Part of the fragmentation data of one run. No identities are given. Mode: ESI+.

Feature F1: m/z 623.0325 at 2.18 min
269.938:5 287.944:5 289.943:10 290.925:7 329.964:5 331.954:13 333.952:5 351.961:9 353.957:6 373.960:5 393.971:26 413.975:17 415.970:14 455.984:20 457.984:7 475.995:23 477.989:39 540.006:100 541.010:12 558.016:36 559.022:5 623.032:87

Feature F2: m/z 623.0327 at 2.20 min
274.931:4 287.948:5 289.946:8 290.927:5 311.950:4 331.953:11 351.958:10 373.958:4 391.977:4 393.970:22 395.959:6 413.976:16 415.971:14 455.990:18 457.985:7 475.994:23 477.989:38 478.985:5 540.005:100 541.010:13 558.016:32 623.032:85

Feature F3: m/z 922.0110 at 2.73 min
104.105:2 301.071:11 301.136:2 302.079:2 302.945:1 303.032:1 317.030:1 381.720:1 464.484:2 584.412:1 622.002:2 644.015:1 789.983:4 922.010:100

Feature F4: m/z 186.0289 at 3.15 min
114.951:10 133.009:12 150.972:13 151.019:22 152.013:8 167.003:20 167.027:14 167.053:54 168.022:9 168.055:12 168.992:26 169.036:100 170.030:16 171.029:24

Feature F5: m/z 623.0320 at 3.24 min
245.936:5 287.948:6 289.947:11 290.931:5 311.947:5 329.959:6 331.952:14 333.949:5 351.956:10 393.971:25 395.965:6 413.976:16 415.972:13 455.988:19 457.985:7 475.995:22 477.988:43 540.005:100 541.007:12 558.019:38 559.019:6 623.033:91

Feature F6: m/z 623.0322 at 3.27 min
204.974:4 269.936:5 289.943:10 290.928:6 291.939:5 331.951:13 351.960:9 353.955:7 373.963:5 393.969:25 413.978:15 415.974:14 455.987:23 457.984:8 475.994:26 477.990:48 478.986:5 540.007:100 541.008:13 558.017:33 559.018:5 623.031:87

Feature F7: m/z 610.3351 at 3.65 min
104.107:21 105.105:3 125.003:7 181.025:3 184.074:100 185.064:4 185.080:3 258.100:6 316.200:3 362.103:3 568.235:3 570.150:4 570.245:21 571.215:3 571.258:5 574.277:3 586.242:4 588.248:7 592.317:10 594.340:6 608.333:4 610.333:6

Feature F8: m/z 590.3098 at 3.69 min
104.107:20 125.001:8 135.116:4 147.118:3 173.078:3 184.021:4 184.073:100 185.073:4 186.072:3 222.121:4 258.113:6 259.075:3 323.172:3 349.218:3 395.037:3 552.218:4 553.192:3 570.234:6 572.278:3 572.716:3 573.235:4 586.218:4

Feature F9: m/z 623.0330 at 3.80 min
184.072:8 269.936:4 289.943:5 291.940:4 311.942:4 331.954:12 351.963:7 353.953:5 391.977:4 393.969:23 413.979:16 415.971:16 455.987:19 457.983:6 475.992:22 477.990:42 478.984:5 494.004:4 540.005:99 541.011:13 558.017:35 623.032:100

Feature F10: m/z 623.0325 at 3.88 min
184.074:7 289.942:7 290.928:4 291.938:5 331.953:13 351.961:9 353.952:5 373.968:4 393.971:21 395.959:4 413.975:14 415.970:14 455.987:18 457.980:5 475.994:23 477.987:38 478.992:5 540.006:98 541.010:11 558.017:31 559.017:4 623.031:100

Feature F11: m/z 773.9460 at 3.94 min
462.266:7 463.269:2 480.276:100 481.279:29 482.277:8 498.287:12 499.289:4 516.297:6

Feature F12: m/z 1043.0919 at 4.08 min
462.267:4 480.277:100 481.281:26 482.273:10 483.273:2 498.286:37 499.285:8 500.290:4 516.297:28 517.302:10 518.307:4 520.274:8 538.281:77 539.284:18 540.282:7 541.295:2 1031.606:3 1032.615:3

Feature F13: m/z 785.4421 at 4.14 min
126.024:2 337.254:4 462.269:9 463.272:3 480.277:100 481.278:31 482.272:8 483.284:2 498.288:9 499.284:2 502.259:13 503.265:4 516.299:4 520.275:28 521.275:9 522.278:4 538.279:69 539.280:26 540.246:4 540.287:9 541.279:3

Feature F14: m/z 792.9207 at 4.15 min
126.007:2 126.024:3 201.165:3 215.180:4 337.237:4 370.159:2 398.197:3 462.267:9 463.263:3 480.277:100 481.281:36 482.276:10 483.278:3 498.277:6 502.253:2 516.300:3 518.227:7 519.232:2 536.202:3 538.229:3 538.284:9

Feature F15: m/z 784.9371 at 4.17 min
201.164:2 255.208:3 398.201:2 462.262:9 463.248:2 463.272:2 480.277:100 481.281:34 482.273:10 483.283:4 498.289:9 499.295:3 502.261:15 503.266:4 516.282:3 520.270:25 521.270:9 522.283:3 538.279:81 539.281:20 540.276:6

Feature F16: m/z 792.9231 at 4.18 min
175.153:3 189.167:2 201.161:3 224.051:3 255.203:2 337.251:4 462.264:9 463.278:3 464.260:2 480.191:8 480.278:100 481.282:30 482.275:8 498.295:4 503.253:2 516.310:3 518.230:5 519.227:2 520.264:4 538.230:2 538.282:10 539.273:2

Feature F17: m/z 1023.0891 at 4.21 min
462.268:3 480.152:3 480.276:100 481.279:31 482.276:9 483.283:2 496.278:2 498.285:41 499.291:12 500.285:4 501.297:2 516.212:3 516.298:21 517.310:10 995.594:2 1013.587:7 1014.478:2 1014.589:4 1015.562:3

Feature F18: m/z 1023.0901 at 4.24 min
462.264:4 480.277:100 481.279:30 482.280:12 498.288:49 499.225:2 499.288:10 500.285:3 516.298:25 517.248:3 517.300:6 518.301:2 995.582:3 1013.597:4 1014.569:6

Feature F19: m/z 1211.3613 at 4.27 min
462.271:4 480.197:5 480.277:100 481.220:6 481.281:33 482.276:8 498.286:46 499.294:13 500.294:5 516.210:7 516.301:51 517.303:18 518.284:8 538.275:35 539.275:11 1031.599:16 1032.615:8 1033.608:5 1053.496:5 1053.578:15 1054.592:7 1055.572:4

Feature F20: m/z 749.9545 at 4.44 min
339.267:4 464.281:100 465.285:30 466.282:8 482.291:13 483.295:4 500.303:2

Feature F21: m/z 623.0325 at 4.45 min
125.991:4 269.935:4 287.946:4 289.942:6 291.938:4 331.952:12 333.952:4 351.959:8 353.955:5 393.969:19 413.977:13 415.974:15 455.988:18 457.982:6 475.994:22 477.987:34 478.986:4 540.005:95 541.009:13 558.017:32 559.019:5 623.031:100

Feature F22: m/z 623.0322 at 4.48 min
125.992:4 287.950:4 289.944:6 329.960:5 331.954:10 351.959:9 353.959:5 373.960:4 393.970:22 395.965:5 413.976:17 415.971:12 455.987:20 457.982:6 475.992:21 477.989:38 478.984:5 540.006:100 541.008:12 558.016:34 559.022:4 623.032:98

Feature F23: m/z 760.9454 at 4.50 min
148.005:4 201.166:3 215.184:2 339.270:3 464.281:100 465.285:31 466.281:11 480.276:10 481.284:3 482.290:15 483.291:4 486.264:21 487.272:7 488.265:2 500.300:3 504.275:26 505.275:7 506.276:3 522.284:48 523.288:15 524.290:5

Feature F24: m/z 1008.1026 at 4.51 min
464.281:100 465.284:30 466.283:12 467.280:5 478.259:8 480.276:9 481.281:3 482.292:46 483.296:14 484.293:5 498.289:4 500.303:17 501.308:5 502.308:2 504.275:6 516.298:3 522.284:46 523.290:12 524.290:4 999.604:8 1000.606:5 1001.600:2

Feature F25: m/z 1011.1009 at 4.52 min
464.281:100 465.284:31 466.281:11 478.261:7 479.271:2 480.278:12 481.281:4 482.292:39 483.296:13 484.297:3 486.266:2 498.290:4 500.301:13 501.307:6 504.276:5 505.280:2 516.298:3 522.284:48 523.290:15 524.288:5 999.605:6 1000.613:3

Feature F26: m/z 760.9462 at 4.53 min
148.005:3 201.162:3 208.064:3 339.266:4 464.282:100 465.284:31 466.279:10 467.284:2 480.276:6 481.276:4 482.291:14 483.297:4 486.262:20 487.266:6 488.266:2 504.275:24 505.278:9 522.285:52 523.287:17 524.295:4

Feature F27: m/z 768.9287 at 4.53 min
201.163:3 208.065:3 339.269:5 464.178:3 464.284:100 465.282:22 466.277:8 467.273:2 480.273:3 482.288:6 483.290:2 486.264:5 502.232:7 504.278:5 505.282:2 520.247:3 522.281:12 523.283:5

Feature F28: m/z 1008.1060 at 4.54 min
464.281:100 465.283:28 466.283:11 467.281:4 478.262:6 480.275:8 482.293:46 483.295:12 484.290:5 498.288:4 500.302:15 501.306:5 504.276:5 516.304:3 522.285:47 523.286:14 524.286:3 999.601:8 1000.615:4 1001.600:2

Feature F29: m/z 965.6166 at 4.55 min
158.080:2 227.143:3 319.238:4 337.253:17 338.254:6 412.283:100 413.286:30 414.295:3 430.293:55 431.293:16 432.305:3 448.302:20 449.307:9 464.281:38 465.287:14 466.314:16 467.312:5 482.290:6 483.304:2

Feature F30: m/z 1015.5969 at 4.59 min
339.268:3 462.267:2 464.280:100 465.285:29 466.284:10 467.288:3 478.261:5 480.276:19 481.278:6 482.292:16 483.295:4 486.260:4 487.265:2 500.305:2 504.275:7 505.275:2 522.286:17 523.291:8 524.282:4 965.508:3

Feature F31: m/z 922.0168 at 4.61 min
201.147:1 208.066:1 283.228:2 327.266:1 337.264:2 339.264:1 372.277:2 409.190:1 464.188:1 464.280:12 465.284:3 466.293:2 478.269:6 480.269:5 481.277:1 486.268:1 498.282:1 522.305:2 565.945:2 789.910:1 790.008:2 922.016:100

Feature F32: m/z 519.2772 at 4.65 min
126.022:13 148.003:61 149.134:8 161.132:9 163.145:6 175.148:7 201.162:19 208.062:6 215.179:12 321.254:5 337.248:6 339.267:18 464.283:70 465.286:24 466.281:9 480.279:13 481.285:8 486.264:100 487.263:9 502.232:39 503.236:10 504.275:23

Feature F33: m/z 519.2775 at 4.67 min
126.021:11 148.004:54 161.133:7 175.149:9 184.072:6 201.162:24 208.062:12 215.178:9 309.257:5 321.249:5 339.264:14 361.251:5 464.282:67 465.285:27 466.281:7 480.275:11 481.275:6 486.263:100 487.268:9 502.231:38 503.234:12 504.275:31

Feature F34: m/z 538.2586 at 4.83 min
126.024:7 148.004:68 149.131:5 159.116:10 161.135:8 184.073:59 201.146:5 215.171:7 218.010:6 245.193:5 264.130:6 335.237:7 393.311:6 441.289:6 500.238:9 502.256:59 503.269:21 518.323:7 520.241:25 521.241:7 522.238:6 538.251:100

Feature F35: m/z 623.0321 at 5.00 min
125.993:5 204.974:5 287.946:5 289.939:6 290.928:4 291.931:4 331.953:14 351.962:9 353.959:5 393.967:24 395.968:5 413.977:14 415.974:12 455.986:19 457.983:7 475.994:24 477.989:42 478.978:5 540.004:96 541.010:13 558.019:35 623.033:100

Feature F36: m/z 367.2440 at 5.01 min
96.092:8 107.087:9 109.064:13 119.087:14 123.077:7 123.118:16 133.099:8 135.114:7 137.093:7 144.094:6 145.065:7 145.114:7 159.110:6 163.141:11 177.138:6 189.168:11 209.109:7 211.133:6 217.156:6 275.209:7 365.230:7 367.240:100

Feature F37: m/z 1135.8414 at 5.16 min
325.252:9 343.261:100 344.264:24 345.269:3 361.271:16 362.276:4 757.563:2

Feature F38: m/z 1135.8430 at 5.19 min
283.235:2 325.254:12 326.255:3 343.188:5 343.262:100 344.266:27 345.270:3 361.272:13 362.276:5 377.228:2 622.027:3

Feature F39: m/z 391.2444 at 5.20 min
100.077:9 105.070:12 107.083:9 123.119:9 135.119:16 145.105:9 149.093:10 163.153:11 173.132:13 175.149:16 177.127:20 189.144:9 197.129:11 201.162:19 239.162:9 248.087:9 255.219:18 256.220:10 339.281:9 353.245:10 389.234:10 391.242:100

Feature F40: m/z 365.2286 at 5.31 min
95.078:6 107.083:12 131.084:11 143.083:10 145.098:10 147.114:7 157.104:11 159.090:7 159.115:8 165.136:9 175.146:7 182.109:9 187.104:6 188.150:7 190.170:7 199.149:8 209.120:15 225.165:6 239.180:7 261.147:9 363.167:7 365.225:100

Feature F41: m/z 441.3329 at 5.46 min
95.085:5 99.078:5 109.102:10 137.139:5 145.098:8 163.154:5 173.104:6 174.142:8 187.079:7 189.166:7 208.039:5 217.194:6 229.116:7 298.212:5 299.177:6 308.258:7 311.011:5 335.234:6 380.287:15 441.329:100

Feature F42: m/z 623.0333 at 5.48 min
247.930:5 269.942:6 287.941:5 289.943:5 290.927:4 331.951:12 351.955:9 353.956:5 391.975:4 393.965:22 395.968:5 413.978:12 415.973:17 455.985:21 457.985:6 475.994:21 477.988:38 478.992:6 540.005:100 541.013:13 558.015:34 623.033:89

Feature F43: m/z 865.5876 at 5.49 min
163.145:3 201.166:3 231.174:4 245.190:4 255.209:12 257.225:3 271.207:6 295.241:9 313.252:31 314.249:6 365.318:33 366.325:9 383.329:100 384.332:33 385.328:4 401.341:14 402.342:5 463.282:8 464.292:4 481.295:42 482.297:14 483.297:4

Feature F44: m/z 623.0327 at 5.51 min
269.933:4 273.146:8 289.943:6 291.939:5 309.951:4 331.952:11 333.952:5 351.957:6 352.944:5 373.964:5 393.967:24 413.975:18 415.969:16 455.982:18 457.986:7 475.996:19 477.989:35 478.982:6 540.005:99 541.009:11 558.016:34 623.031:100

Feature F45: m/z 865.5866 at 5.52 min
255.209:11 256.212:6 271.207:19 273.224:7 295.244:9 313.256:21 314.251:12 365.324:25 366.328:12 383.330:100 384.309:17 384.329:19 385.341:12 401.282:7 401.336:35 405.222:8 441.347:9 463.287:15 464.294:11 480.274:12 481.297:38 482.308:12

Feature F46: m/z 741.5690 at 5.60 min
121.102:8 163.147:10 175.151:9 195.142:10 215.184:10 255.211:46 256.213:8 275.200:9 285.257:9 295.211:11 295.241:23 296.246:8 313.253:43 314.254:10 357.278:100 358.283:16 379.229:8 381.262:32 389.227:9 391.235:12 393.235:9 395.278:12

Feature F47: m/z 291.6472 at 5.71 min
102.094:6 104.097:10 125.001:14 135.118:7 167.026:6 181.030:15 184.073:100 185.077:8 189.035:6 190.963:12 198.966:11 201.044:6 201.170:6 216.982:24 228.969:13 229.068:9 234.984:8 240.099:34 241.105:6 246.992:8 254.981:6 263.071:6

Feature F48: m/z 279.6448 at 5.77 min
104.073:6 104.107:16 109.072:6 130.013:11 131.087:6 135.072:5 149.016:14 167.019:9 170.063:7 181.022:11 184.076:100 186.081:8 190.962:23 191.074:7 192.083:6 213.958:7 216.976:22 224.076:6 228.974:26 240.103:17 246.988:15 258.035:6

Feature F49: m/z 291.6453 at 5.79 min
104.106:24 112.992:6 119.081:5 124.997:10 131.001:5 135.119:6 149.013:15 167.024:12 181.026:5 184.072:100 185.075:5 190.960:11 192.957:5 198.968:12 210.969:8 216.977:43 228.975:30 240.097:16 244.024:8 246.989:6 254.986:5 258.040:7

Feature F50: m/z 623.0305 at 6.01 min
125.993:4 287.942:5 289.945:6 291.931:5 331.953:12 333.936:5 351.961:10 353.950:5 393.969:24 395.968:5 413.972:15 415.970:13 455.985:17 457.978:8 475.986:26 477.992:35 540.006:94 541.010:13 558.018:37 559.018:8 602.022:4 623.032:100

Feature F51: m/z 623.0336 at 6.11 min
269.938:7 287.949:8 289.942:8 331.954:14 349.959:7 351.961:12 353.953:6 373.961:8 393.970:20 395.958:7 413.977:17 415.975:20 455.987:22 457.985:11 475.996:25 477.990:48 540.005:100 541.009:13 557.288:8 558.021:41 575.290:6 623.034:95

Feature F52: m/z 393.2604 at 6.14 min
121.063:5 151.106:8 171.116:7 224.936:5 257.222:6 321.234:5 333.212:6 391.246:11 393.255:100

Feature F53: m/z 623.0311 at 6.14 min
287.945:5 289.940:9 290.932:5 331.950:9 333.948:6 351.952:7 373.960:6 393.968:24 395.967:5 413.979:17 415.970:15 455.982:22 457.982:8 475.998:18 477.990:35 478.983:8 540.006:89 541.004:12 557.288:5 558.013:27 559.024:7 623.033:100

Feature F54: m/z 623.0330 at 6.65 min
269.938:7 289.941:10 331.951:7 351.960:9 352.947:5 353.947:6 373.963:4 393.970:28 411.985:4 413.979:20 415.972:15 416.961:5 455.985:24 457.978:7 475.994:25 477.987:43 478.984:5 540.006:97 541.011:11 558.020:38 559.019:6 623.033:100

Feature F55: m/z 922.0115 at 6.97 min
123.114:6 184.078:22 337.183:7 345.071:5 423.293:6 503.292:9 591.276:6 922.023:100

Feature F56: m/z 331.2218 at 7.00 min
108.000:44 117.066:44 119.091:63 121.098:66 133.084:41 135.000:43 135.122:41 143.082:100 147.110:43 154.970:46 161.110:41 166.084:48 214.157:43 258.132:40

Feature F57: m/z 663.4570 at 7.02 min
98.991:3 184.071:4 218.152:3 221.026:3 268.135:2 270.987:2 331.105:3 331.223:100 331.287:2 332.217:14 333.230:9 334.228:4 335.253:6 355.223:86 356.216:12 357.231:8 359.254:4 387.247:4 475.276:2 520.257:2 529.454:2 643.453:3

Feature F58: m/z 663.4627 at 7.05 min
184.069:7 216.130:5 225.101:5 325.204:6 329.160:6 329.213:7 331.221:100 332.228:15 333.237:8 335.114:6 335.252:11 336.283:5 343.180:8 344.898:6 355.221:72 356.229:10 357.207:5 357.234:11 359.244:33 360.247:6 374.242:6 567.207:6

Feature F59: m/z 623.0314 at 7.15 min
125.990:10 289.947:7 291.935:5 331.952:17 332.944:5 351.957:7 353.949:6 371.958:5 373.963:8 393.969:30 395.965:6 413.976:14 415.975:19 455.990:25 457.987:9 475.990:20 477.988:39 540.005:100 541.007:18 558.018:32 559.029:6 623.033:96

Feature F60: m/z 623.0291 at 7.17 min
204.975:8 287.948:7 290.930:5 291.939:6 311.950:6 331.951:21 351.960:11 393.972:26 413.974:14 415.967:16 416.947:6 455.987:20 457.979:8 475.988:25 477.991:41 478.993:7 539.905:7 540.003:98 541.006:16 558.016:40 602.025:5 623.032:100

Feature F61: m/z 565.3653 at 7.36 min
141.064:3 165.163:2 184.081:6 291.930:2 337.115:2 435.244:2 435.297:5 463.283:3 523.275:2 547.333:5 547.361:6 562.369:2 563.385:3 565.363:100

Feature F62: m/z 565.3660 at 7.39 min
135.007:84 147.981:79 158.963:89 175.955:88 184.077:91 203.134:92 226.937:92 226.962:82 277.175:76 301.113:75 435.291:73 507.258:100

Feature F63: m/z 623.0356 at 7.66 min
204.972:6 269.938:6 274.932:8 287.948:7 289.938:10 329.959:7 331.949:9 349.967:5 351.967:5 353.951:6 393.971:31 413.975:17 415.972:14 455.986:22 457.980:8 475.994:16 477.985:37 478.990:6 540.005:100 540.983:11 558.017:32 623.034:74

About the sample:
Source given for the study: animalia
Acquired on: maXis
Preparation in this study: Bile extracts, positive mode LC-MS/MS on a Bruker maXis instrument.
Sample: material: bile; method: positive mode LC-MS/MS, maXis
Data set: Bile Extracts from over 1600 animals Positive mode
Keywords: Bile Acids, Animals, Bile Salts
MassIVE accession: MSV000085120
